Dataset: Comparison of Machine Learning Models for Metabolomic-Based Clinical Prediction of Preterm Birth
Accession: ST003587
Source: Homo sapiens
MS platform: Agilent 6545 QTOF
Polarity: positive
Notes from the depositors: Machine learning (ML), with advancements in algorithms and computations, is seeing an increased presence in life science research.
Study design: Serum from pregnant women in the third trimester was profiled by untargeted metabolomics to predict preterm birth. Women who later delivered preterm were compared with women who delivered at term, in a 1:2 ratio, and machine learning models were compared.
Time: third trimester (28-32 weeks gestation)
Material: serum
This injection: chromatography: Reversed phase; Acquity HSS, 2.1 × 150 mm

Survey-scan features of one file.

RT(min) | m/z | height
4.33 | 125.071 | 1.1e3
4.33 | 420.258 | 6.0e2
4.33 | 313.152 | 5.3e2
4.34 | 196.050 | 2.3e3
4.34 | 456.247 | 2.1e3
4.34 | 275.136 | 1.6e3
4.34 | 198.047 | 7.0e2
4.34 | 450.743 | 5.4e2
4.34 | 863.500 | 5.2e2
4.34 | 386.204 | 1.4e3
4.34 | 165.102 | 1.1e3
4.34 | 214.106 | 8.5e2
4.35 | 922.523 | 2.9e3
4.35 | 781.444 | 2.2e3
4.35 | 779.431 | 7.2e2
4.35 | 507.195 | 6.7e2
4.35 | 430.747 | 6.3e2
4.35 | 763.293 | 5.0e2
4.35 | 412.219 | 4.9e2
4.35 | 737.419 | 2.7e3
4.35 | 376.656 | 2.6e3
4.35 | 251.125 | 1.9e3
4.35 | 376.907 | 1.7e3
4.35 | 419.756 | 1.2e3
4.35 | 712.387 | 5.5e2
4.35 | 402.199 | 5.5e2
4.36 | 752.303 | 1.4e3
4.36 | 400.220 | 1.4e3
4.36 | 755.311 | 1.2e3
4.36 | 496.549 | 6.2e2
4.36 | 247.141 | 1.4e3
4.36 | 438.742 | 5.4e2
4.37 | 139.076 | 3.1e3
4.37 | 114.092 | 1.4e3
4.37 | 876.490 | 1.2e3
4.37 | 333.151 | 5.4e2
4.38 | 862.496 | 2.2e3
4.38 | 248.126 | 2.1e3
4.38 | 816.460 | 1.3e3
4.38 | 217.098 | 7.9e2
4.38 | 583.310 | 7.6e2
4.38 | 441.738 | 6.2e2
4.39 | 166.123 | 8.2e2
4.39 | 238.102 | 6.2e2
4.39 | 770.428 | 5.5e2
4.39 | 173.108 | 1.3e3
4.39 | 721.389 | 8.5e2
4.39 | 825.470 | 6.2e2
4.39 | 708.890 | 4.8e2
4.40 | 303.141 | 2.5e3
4.40 | 451.214 | 9.0e2
4.40 | 161.058 | 7.0e2
4.40 | 427.754 | 6.7e2
4.40 | 555.313 | 6.5e2
4.40 | 235.070 | 1.0e3
4.40 | 620.340 | 8.8e2
4.41 | 239.089 | 2.8e3
4.41 | 377.176 | 8.4e2
4.41 | 330.227 | 5.9e2
4.41 | 441.246 | 4.8e2
4.41 | 764.437 | 2.2e3
4.42 | 521.256 | 7.0e2
4.42 | 223.094 | 2.8e3
4.42 | 303.167 | 1.2e3
4.42 | 739.329 | 9.4e2
4.42 | 69.070 | 8.1e2
4.42 | 666.381 | 7.6e2
4.42 | 300.180 | 7.2e2
4.42 | 109.101 | 6.6e2
4.42 | 528.289 | 5.8e2
4.42 | 609.790 | 5.4e2
4.42 | 123.081 | 5.2e2
4.43 | 225.073 | 2.0e3
4.43 | 169.120 | 1.0e3
4.43 | 380.253 | 7.9e2
4.43 | 506.277 | 1.0e3
4.43 | 231.090 | 8.4e2
4.43 | 183.101 | 8.2e2
4.43 | 181.085 | 5.1e2
4.44 | 486.281 | 1.2e3
4.44 | 663.382 | 1.0e3
4.44 | 747.420 | 7.5e2
4.45 | 253.104 | 2.4e3
4.45 | 497.774 | 8.0e2
4.45 | 516.760 | 5.1e2
4.45 | 191.068 | 1.6e3
4.45 | 749.381 | 7.7e2
4.45 | 347.160 | 6.5e2
4.46 | 746.419 | 1.4e3
4.46 | 456.260 | 1.3e3
4.46 | 475.792 | 8.0e2
4.46 | 253.154 | 7.7e2
4.46 | 193.084 | 2.1e3
4.46 | 258.131 | 1.5e3
4.46 | 649.368 | 5.4e2
4.47 | 584.326 | 5.0e2
4.47 | 685.423 | 4.9e2
4.47 | 476.305 | 3.2e3
4.47 | 257.099 | 1.9e3
4.47 | 475.290 | 1.4e3
4.47 | 494.275 | 7.7e2
4.47 | 204.100 | 6.4e2
4.47 | 506.779 | 5.4e2
4.47 | 460.284 | 5.0e2
4.48 | 892.512 | 1.4e3
4.48 | 285.130 | 8.9e2
4.48 | 222.110 | 6.3e2
4.48 | 331.172 | 5.3e2
4.48 | 251.088 | 5.1e2
4.48 | 286.200 | 7.6e2
4.48 | 254.175 | 5.8e2
4.48 | 890.502 | 5.2e2
4.48 | 153.091 | 4.8e2
4.49 | 255.120 | 1.2e3
4.49 | 126.091 | 1.1e3
4.49 | 219.063 | 5.9e2
4.50 | 241.104 | 3.2e3
4.50 | 174.128 | 2.1e3
4.50 | 341.216 | 1.7e3
4.50 | 407.224 | 1.6e3
4.50 | 267.120 | 1.1e3
4.50 | 101.060 | 7.0e2
4.50 | 190.085 | 5.5e2
4.50 | 185.128 | 1.2e3
4.50 | 240.180 | 1.1e3
4.50 | 927.528 | 6.8e2
4.51 | 848.487 | 1.7e3
4.51 | 175.075 | 8.9e2
4.51 | 179.068 | 7.9e2
4.51 | 505.271 | 6.1e2
4.51 | 553.810 | 5.6e2
4.51 | 344.194 | 1.5e3
4.51 | 511.287 | 1.2e3
4.51 | 258.242 | 1.1e3
4.51 | 583.824 | 5.6e2
4.52 | 156.081 | 3.1e3
4.52 | 260.154 | 6.5e2
4.52 | 552.806 | 1.6e3
4.52 | 774.450 | 5.7e2
4.53 | 221.078 | 6.7e2
4.53 | 987.563 | 6.4e2
4.53 | 567.327 | 1.5e3
4.53 | 561.811 | 1.1e3
4.53 | 731.408 | 8.6e2
4.53 | 694.380 | 6.3e2
4.53 | 504.279 | 5.7e2
4.54 | 553.308 | 1.2e3
4.54 | 960.556 | 6.9e2
4.55 | 192.100 | 2.7e3
4.55 | 541.815 | 1.1e3
4.55 | 491.321 | 6.4e2
4.55 | 858.487 | 6.2e2
4.55 | 561.307 | 4.8e2
4.56 | 985.570 | 2.4e3
4.56 | 565.282 | 7.3e2
4.56 | 166.086 | 6.5e2
4.56 | 549.810 | 5.4e2
4.56 | 210.110 | 2.6e3
4.56 | 530.824 | 1.2e3
4.56 | 269.099 | 1.2e3
4.56 | 857.487 | 8.3e2
4.56 | 617.847 | 8.1e2
4.56 | 542.315 | 7.9e2
4.56 | 226.144 | 7.6e2
4.56 | 289.159 | 4.8e2
4.57 | 608.340 | 2.2e3
4.57 | 170.118 | 9.2e2
4.57 | 597.850 | 7.3e2
4.57 | 586.860 | 7.0e2
4.57 | 253.141 | 5.7e2
4.57 | 568.318 | 4.8e2
4.57 | 229.106 | 1.2e3
4.57 | 560.805 | 7.4e2
4.57 | 476.268 | 7.0e2
4.57 | 777.448 | 6.4e2
4.57 | 364.221 | 6.0e2
4.58 | 294.691 | 1.3e3
4.58 | 313.664 | 9.2e2
4.58 | 249.109 | 5.9e2
4.58 | 224.128 | 1.4e3
4.59 | 358.209 | 2.4e3
4.59 | 617.345 | 1.3e3
4.59 | 513.268 | 6.1e2
4.59 | 213.073 | 5.9e2
4.59 | 559.813 | 5.3e2
4.60 | 211.094 | 3.3e3
4.60 | 239.125 | 3.0e3
4.60 | 608.842 | 1.1e3
4.60 | 217.143 | 1.0e3
4.60 | 196.096 | 1.0e3
4.60 | 623.355 | 5.0e2
4.60 | 212.071 | 1.1e3
4.60 | 538.820 | 7.2e2
4.61 | 520.331 | 2.0e3
4.61 | 586.358 | 1.1e3
4.61 | 283.164 | 6.5e2
4.61 | 111.080 | 4.9e2
4.61 | 199.131 | 1.3e3
4.61 | 959.555 | 1.1e3
4.61 | 273.130 | 9.0e2
4.61 | 309.130 | 5.0e2
4.62 | 402.235 | 2.4e3
4.62 | 347.167 | 1.6e3
4.62 | 128.106 | 1.4e3
4.62 | 986.572 | 1.2e3
4.62 | 150.089 | 6.1e2
4.62 | 123.080 | 5.9e2
4.62 | 664.377 | 1.2e3
4.62 | 481.276 | 1.1e3
4.62 | 605.343 | 6.5e2
4.62 | 58.065 | 6.5e2
4.63 | 117.549 | 1.1e3
4.63 | 331.210 | 8.6e2
4.63 | 616.341 | 7.4e2
4.63 | 968.554 | 5.7e2
4.63 | 239.070 | 5.5e2
4.63 | 695.394 | 5.3e2
4.63 | 211.144 | 2.0e3
4.63 | 209.078 | 1.4e3
4.64 | 239.088 | 1.8e3
4.64 | 97.065 | 5.4e2
4.64 | 225.074 | 1.9e3
4.64 | 805.449 | 5.7e2
4.64 | 237.073 | 5.3e2
4.65 | 453.342 | 2.4e3
4.65 | 663.874 | 1.6e3
4.65 | 234.123 | 1.1e3
4.65 | 451.250 | 8.2e2
4.65 | 221.078 | 7.4e2
4.65 | 587.357 | 5.5e2
4.65 | 527.315 | 5.3e2
4.66 | 842.476 | 6.5e2
4.66 | 469.277 | 1.3e3
4.67 | 183.063 | 1.4e3
4.67 | 672.879 | 1.3e3
4.67 | 931.545 | 7.8e2
4.67 | 129.091 | 7.5e2
4.67 | 615.850 | 5.9e2
4.67 | 212.099 | 5.8e2
4.67 | 679.391 | 5.7e2
4.67 | 694.893 | 5.1e2
4.68 | 719.408 | 2.1e3
4.68 | 385.242 | 1.2e3
4.68 | 207.099 | 1.0e3
4.68 | 265.104 | 9.7e2
4.68 | 652.883 | 8.0e2
4.68 | 671.875 | 7.8e2
4.68 | 609.308 | 7.4e2
4.68 | 604.355 | 5.3e2
4.68 | 661.376 | 5.1e2
4.68 | 641.892 | 9.3e2
4.68 | 233.115 | 6.4e2
4.68 | 400.220 | 6.0e2
4.68 | 689.397 | 5.0e2
4.69 | 531.801 | 6.9e2
4.69 | 372.258 | 6.6e2
4.69 | 708.917 | 5.3e2
4.69 | 286.237 | 2.2e3
4.69 | 622.355 | 1.1e3
4.69 | 670.881 | 6.5e2
4.69 | 729.417 | 5.4e2
4.69 | 716.410 | 5.1e2
4.69 | 301.161 | 4.9e2
4.70 | 283.151 | 1.7e3
4.70 | 163.549 | 1.5e3
4.70 | 615.347 | 6.0e2
4.70 | 291.080 | 5.6e2
4.70 | 660.876 | 5.0e2
4.71 | 217.143 | 2.1e3
4.71 | 699.441 | 1.9e3
4.71 | 261.157 | 1.6e3
4.71 | 350.225 | 1.4e3
4.71 | 285.005 | 7.6e2
4.71 | 283.007 | 6.5e2
4.71 | 143.036 | 6.4e2
4.71 | 288.180 | 6.1e2
4.71 | 239.177 | 5.5e2
4.71 | 112.533 | 5.1e2
4.71 | 678.396 | 1.3e3
4.71 | 727.410 | 8.4e2
4.71 | 806.460 | 6.5e2
4.71 | 734.423 | 6.1e2
4.71 | 211.058 | 5.7e2
4.71 | 679.885 | 5.6e2
4.71 | 143.117 | 5.5e2
4.71 | 532.303 | 4.8e2
4.72 | 471.737 | 7.2e2
4.72 | 364.222 | 7.2e2
4.72 | 189.052 | 6.5e2
4.72 | 369.198 | 6.5e2
4.72 | 137.054 | 5.3e2
4.72 | 120.081 | 2.3e3
4.72 | 238.180 | 2.1e3
4.72 | 728.413 | 1.6e3
4.72 | 783.947 | 1.3e3
4.72 | 719.910 | 1.3e3
4.72 | 750.928 | 5.4e2
4.72 | 258.169 | 5.2e2
4.73 | 219.099 | 9.3e2
4.73 | 587.337 | 8.8e2
4.73 | 697.425 | 8.2e2
4.73 | 335.135 | 5.8e2
4.73 | 211.131 | 5.4e2
4.73 | 888.515 | 5.4e2
4.73 | 753.456 | 5.1e2
4.73 | 564.357 | 1.4e3
4.74 | 172.133 | 8.8e2
4.74 | 861.996 | 5.5e2
4.74 | 251.125 | 1.9e3
4.74 | 483.275 | 1.3e3
4.74 | 831.480 | 9.6e2
4.74 | 643.372 | 6.3e2
4.74 | 602.388 | 4.9e2
4.75 | 279.097 | 1.1e3
4.75 | 587.837 | 5.4e2
4.75 | 763.950 | 5.2e2
4.75 | 752.959 | 4.9e2
4.76 | 168.138 | 2.5e3
4.76 | 414.235 | 1.1e3
4.76 | 216.099 | 9.9e2
4.76 | 782.944 | 7.4e2
4.76 | 416.750 | 6.5e2
4.76 | 597.765 | 6.0e2
4.76 | 774.943 | 1.2e3
4.76 | 283.114 | 7.8e2
4.76 | 427.741 | 7.2e2
4.76 | 236.125 | 5.8e2
4.76 | 805.961 | 5.6e2
4.77 | 830.477 | 1.5e3
4.77 | 592.345 | 1.2e3
4.77 | 733.423 | 7.4e2
4.77 | 736.441 | 2.3e3
4.77 | 405.759 | 1.5e3
4.77 | 253.140 | 8.1e2
4.77 | 810.506 | 7.6e2
4.77 | 790.457 | 6.0e2
4.77 | 424.732 | 5.2e2
4.77 | 432.245 | 5.0e2
4.78 | 218.115 | 1.7e3
4.78 | 839.481 | 1.3e3
4.78 | 329.156 | 9.8e2
4.78 | 726.415 | 6.4e2
4.78 | 289.160 | 5.7e2
4.78 | 784.950 | 5.6e2
4.78 | 735.922 | 5.3e2
4.78 | 239.089 | 1.3e3
4.78 | 791.457 | 6.6e2
4.78 | 593.355 | 6.2e2
4.78 | 917.028 | 5.6e2
4.78 | 525.739 | 5.0e2
4.79 | 126.091 | 2.7e3
4.79 | 251.175 | 1.9e3
4.79 | 121.088 | 6.4e2
4.79 | 495.276 | 5.0e2
4.79 | 391.193 | 1.4e3
4.79 | 838.479 | 8.1e2
4.79 | 642.870 | 7.2e2
4.79 | 693.409 | 5.2e2
4.79 | 120.044 | 4.8e2
4.80 | 895.015 | 1.1e3
4.80 | 830.978 | 1.1e3
4.80 | 887.014 | 6.7e2
4.80 | 653.334 | 5.6e2
4.80 | 638.382 | 5.6e2
4.80 | 576.348 | 5.4e2
4.80 | 846.989 | 4.9e2
4.81 | 211.144 | 1.6e3
4.81 | 655.279 | 9.9e2
4.81 | 666.269 | 7.7e2
4.81 | 221.078 | 5.1e2
4.81 | 139.075 | 2.6e3
4.81 | 781.950 | 5.8e2
4.81 | 864.408 | 5.0e2
4.82 | 165.089 | 2.1e3
4.82 | 698.406 | 8.6e2
4.82 | 917.527 | 6.8e2
4.82 | 565.224 | 6.7e2
4.82 | 576.215 | 5.7e2
4.83 | 895.516 | 1.2e3
4.83 | 886.011 | 9.9e2
4.83 | 942.547 | 8.4e2
4.83 | 123.080 | 8.1e2
4.83 | 429.268 | 7.8e2
4.83 | 753.938 | 7.0e2
4.83 | 242.211 | 6.3e2
4.83 | 234.111 | 4.8e2
4.83 | 227.175 | 1.2e3
4.83 | 483.777 | 7.7e2
4.83 | 894.014 | 6.7e2
4.83 | 203.067 | 6.2e2
4.84 | 788.466 | 1.9e3
4.84 | 318.165 | 1.8e3
4.84 | 191.068 | 1.4e3
4.84 | 580.345 | 1.3e3
4.84 | 151.075 | 7.4e2
4.84 | 180.045 | 5.3e2
4.84 | 613.339 | 3.1e3
4.84 | 958.575 | 1.4e3
4.84 | 297.180 | 1.1e3
4.84 | 201.112 | 9.0e2
